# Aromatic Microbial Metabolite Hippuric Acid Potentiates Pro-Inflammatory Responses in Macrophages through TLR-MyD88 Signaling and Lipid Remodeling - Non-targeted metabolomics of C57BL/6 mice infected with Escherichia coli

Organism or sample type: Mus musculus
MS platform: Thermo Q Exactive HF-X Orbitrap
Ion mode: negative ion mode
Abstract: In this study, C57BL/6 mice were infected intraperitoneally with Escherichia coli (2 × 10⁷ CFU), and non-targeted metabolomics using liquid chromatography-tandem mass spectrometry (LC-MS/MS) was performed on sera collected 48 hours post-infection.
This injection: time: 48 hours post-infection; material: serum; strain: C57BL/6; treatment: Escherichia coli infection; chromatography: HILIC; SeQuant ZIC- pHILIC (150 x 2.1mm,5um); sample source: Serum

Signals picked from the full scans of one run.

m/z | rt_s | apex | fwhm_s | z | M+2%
328.937 | 621 | 2.2e5 | 11 | - | -
207.015 | 623 | 3.3e6 | 10 | 1 | -
259.023 | 623 | 2.7e6 | 19 | - | -
351.057 | 623 | 4.1e5 | 9 | 1 | -
105.936 | 623 | 3.1e5 | 84 | - | -
336.888 | 623 | 2.3e5 | 26 | - | -
289.033 | 624 | 8.2e5 | 9 | 1 | -
152.986 | 626 | 2.8e5 | 10 | - | -
124.007 | 627 | 2.7e5 | 9 | - | -
195.992 | 627 | 2.1e5 | 11 | - | -
358.887 | 627 | 1.7e5 | 24 | - | -
314.880 | 628 | 1.1e6 | 24 | - | -
84.009 | 630 | 3.4e6 | 15 | - | -
75.009 | 630 | 6.0e5 | 18 | - | -
84.009 | 631 | 3.2e6 | 7 | - | -
174.947 | 631 | 2.8e6 | 36 | - | -
101.061 | 631 | 1.3e6 | 10 | - | -
374.847 | 631 | 2.5e5 | 18 | - | -
157.123 | 632 | 1.7e6 | 62 | - | -
121.029 | 632 | 1.4e6 | 17 | - | -
234.914 | 632 | 7.3e5 | 22 | - | -
103.999 | 632 | 5.1e5 | 56 | - | -
274.872 | 632 | 4.3e5 | 24 | - | -
312.891 | 632 | 4.2e5 | 25 | - | -
253.087 | 632 | 1.9e5 | 9 | - | -
276.895 | 632 | 1.9e5 | 26 | - | -
289.116 | 632 | 1.8e5 | 8 | - | -
118.951 | 634 | 3.0e5 | 42 | - | -
252.924 | 637 | 1.0e6 | 27 | - | -
175.036 | 637 | 8.5e5 | 8 | - | -
132.030 | 637 | 3.9e5 | 8 | - | -
158.944 | 637 | 1.9e5 | 35 | - | -
330.902 | 638 | 3.2e5 | 25 | 1 | -
194.906 | 642 | 1.9e6 | 23 | - | -
195.906 | 642 | 2.5e5 | 35 | - | -
272.883 | 642 | 1.9e5 | 36 | - | -
84.009 | 643 | 3.5e6 | 9 | - | -
116.928 | 643 | 2.1e6 | 20 | - | -
209.030 | 643 | 1.2e6 | 14 | 1 | -
172.958 | 643 | 6.1e5 | 24 | - | -
143.916 | 643 | 4.1e5 | 27 | - | -
117.929 | 643 | 2.2e5 | 30 | - | -
138.020 | 644 | 2.7e6 | 16 | - | -
357.000 | 644 | 6.6e5 | 9 | 1 | -
337.000 | 644 | 4.1e5 | 9 | - | -
416.966 | 644 | 3.1e5 | 8 | - | -
275.089 | 644 | 1.9e5 | 9 | - | -
93.035 | 645 | 3.3e6 | 14 | - | -
101.061 | 645 | 1.4e6 | 71 | - | -
89.024 | 645 | 7.4e5 | 15 | - | -
558.065 | 645 | 4.4e5 | 15 | 1 | -
378.981 | 645 | 3.7e5 | 10 | 1 | -
519.052 | 645 | 2.0e5 | 8 | - | -
143.108 | 646 | 1.8e6 | 13 | - | -
157.123 | 646 | 1.7e6 | 13 | - | -
121.029 | 646 | 1.4e6 | 6 | - | -
434.986 | 646 | 2.2e5 | 9 | - | -
203.104 | 646 | 1.9e5 | 10 | - | -
184.986 | 647 | 3.0e6 | 10 | - | -
191.020 | 647 | 7.8e5 | 14 | - | -
262.963 | 647 | 3.4e5 | 18 | - | -
259.013 | 647 | 1.9e5 | 28 | - | -
194.906 | 650 | 1.4e6 | 6 | - | -
216.981 | 650 | 3.3e5 | 13 | - | -
84.009 | 651 | 3.5e6 | 14 | - | -
78.959 | 651 | 2.1e6 | 3 | - | -
303.084 | 651 | 5.7e5 | 8 | 1 | -
285.073 | 651 | 1.8e5 | 8 | - | -
313.004 | 651 | 1.8e5 | 20 | - | -
143.108 | 652 | 1.7e6 | 5 | - | -
172.958 | 652 | 5.5e5 | 10 | - | -
76.970 | 652 | 5.2e5 | 9 | - | -
236.024 | 652 | 2.9e5 | 16 | - | -
250.039 | 652 | 2.1e5 | 8 | - | -
146.046 | 654 | 2.8e5 | 9 | - | -
166.054 | 655 | 1.5e6 | 17 | - | -
205.035 | 655 | 3.3e5 | 11 | - | -
288.960 | 655 | 1.6e5 | 9 | - | -
611.146 | 656 | 6.5e5 | 9 | 1 | 10
226.942 | 656 | 5.4e5 | 9 | - | -
333.029 | 656 | 2.2e5 | 8 | - | -
305.069 | 656 | 2.1e5 | 11 | 2 | -
667.066 | 657 | 7.3e5 | 9 | 1 | 43
289.068 | 657 | 4.9e5 | 8 | 1 | -
76.970 | 657 | 4.6e5 | 124 | - | -
366.937 | 657 | 1.8e5 | 8 | - | -
165.040 | 659 | 8.1e5 | 16 | 1 | -
271.057 | 659 | 1.7e5 | 7 | - | -
138.020 | 660 | 2.6e6 | 12 | - | -
314.890 | 660 | 7.5e5 | 6 | - | -
86.975 | 660 | 6.0e5 | 5 | - | -
294.916 | 660 | 4.2e5 | 17 | - | -
274.141 | 660 | 3.4e5 | 9 | - | -
234.924 | 661 | 2.3e6 | 7 | - | -
91.022 | 661 | 2.1e6 | 6 | - | -
252.934 | 661 | 8.4e5 | 8 | - | -
124.007 | 661 | 5.3e5 | 8 | - | -
282.029 | 661 | 3.7e5 | 8 | - | -
330.912 | 661 | 2.9e5 | 6 | - | -
312.901 | 661 | 2.3e5 | 8 | - | -
